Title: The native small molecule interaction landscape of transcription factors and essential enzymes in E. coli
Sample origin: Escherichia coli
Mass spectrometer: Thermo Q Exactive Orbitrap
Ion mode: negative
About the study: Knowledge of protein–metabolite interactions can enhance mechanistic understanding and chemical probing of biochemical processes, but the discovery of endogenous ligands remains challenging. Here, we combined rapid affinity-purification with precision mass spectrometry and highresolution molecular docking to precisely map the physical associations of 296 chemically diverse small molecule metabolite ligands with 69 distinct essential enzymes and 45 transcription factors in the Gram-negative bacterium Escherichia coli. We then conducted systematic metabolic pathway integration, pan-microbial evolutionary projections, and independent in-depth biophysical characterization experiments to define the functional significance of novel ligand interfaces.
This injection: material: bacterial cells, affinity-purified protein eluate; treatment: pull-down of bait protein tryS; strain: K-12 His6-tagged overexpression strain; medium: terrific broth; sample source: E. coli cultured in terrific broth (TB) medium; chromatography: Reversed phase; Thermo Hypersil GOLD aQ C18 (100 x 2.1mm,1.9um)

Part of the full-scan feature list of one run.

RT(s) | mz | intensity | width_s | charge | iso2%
66 | 167.019 | 4.4e5 | 19 | - | -
66 | 995.688 | 4.2e5 | 8 | - | -
66 | 112.984 | 4.0e5 | 16 | - | -
66 | 889.723 | 3.9e5 | 8 | - | -
66 | 438.914 | 3.8e5 | 8 | - | -
66 | 745.784 | 3.6e5 | 8 | - | -
66 | 679.812 | 3.4e5 | 7 | - | -
66 | 851.748 | 3.1e5 | 7 | - | -
66 | 930.202 | 3.1e5 | 8 | - | -
66 | 115.075 | 3.0e5 | 15 | - | -
66 | 293.176 | 2.8e5 | 7 | - | -
66 | 1162.612 | 2.8e5 | 9 | - | -
66 | 216.968 | 2.6e5 | 10 | - | -
66 | 1141.643 | 2.6e5 | 8 | - | -
66 | 1016.170 | 2.6e5 | 6 | - | -
66 | 782.787 | 2.6e5 | 6 | - | -
66 | 1288.572 | 2.5e5 | 9 | - | -
66 | 732.271 | 2.5e5 | 6 | - | -
66 | 661.770 | 2.5e5 | 16 | - | -
66 | 1076.643 | 2.4e5 | 10 | - | -
66 | 109.996 | 2.4e5 | 9 | - | -
66 | 244.963 | 2.3e5 | 16 | - | -
66 | 481.899 | 2.3e5 | 9 | - | -
66 | 963.187 | 2.3e5 | 9 | - | -
66 | 855.725 | 2.2e5 | 9 | - | -
66 | 429.905 | 2.2e5 | 9 | - | -
66 | 898.204 | 2.2e5 | 10 | 2 | -
66 | 608.788 | 2.1e5 | 18 | - | -
66 | 785.776 | 2.1e5 | 6 | - | -
66 | 906.686 | 1.9e5 | 10 | - | -
66 | 966.671 | 1.8e5 | 12 | - | -
66 | 547.870 | 1.8e5 | 8 | - | -
66 | 812.740 | 1.8e5 | 8 | - | -
66 | 929.716 | 1.8e5 | 7 | - | -
66 | 389.913 | 1.8e5 | 9 | - | -
66 | 957.711 | 1.8e5 | 7 | - | -
66 | 638.847 | 1.8e5 | 7 | - | -
66 | 1182.608 | 1.8e5 | 7 | - | -
66 | 1078.644 | 1.7e5 | 8 | - | -
66 | 241.974 | 1.6e5 | 7 | - | -
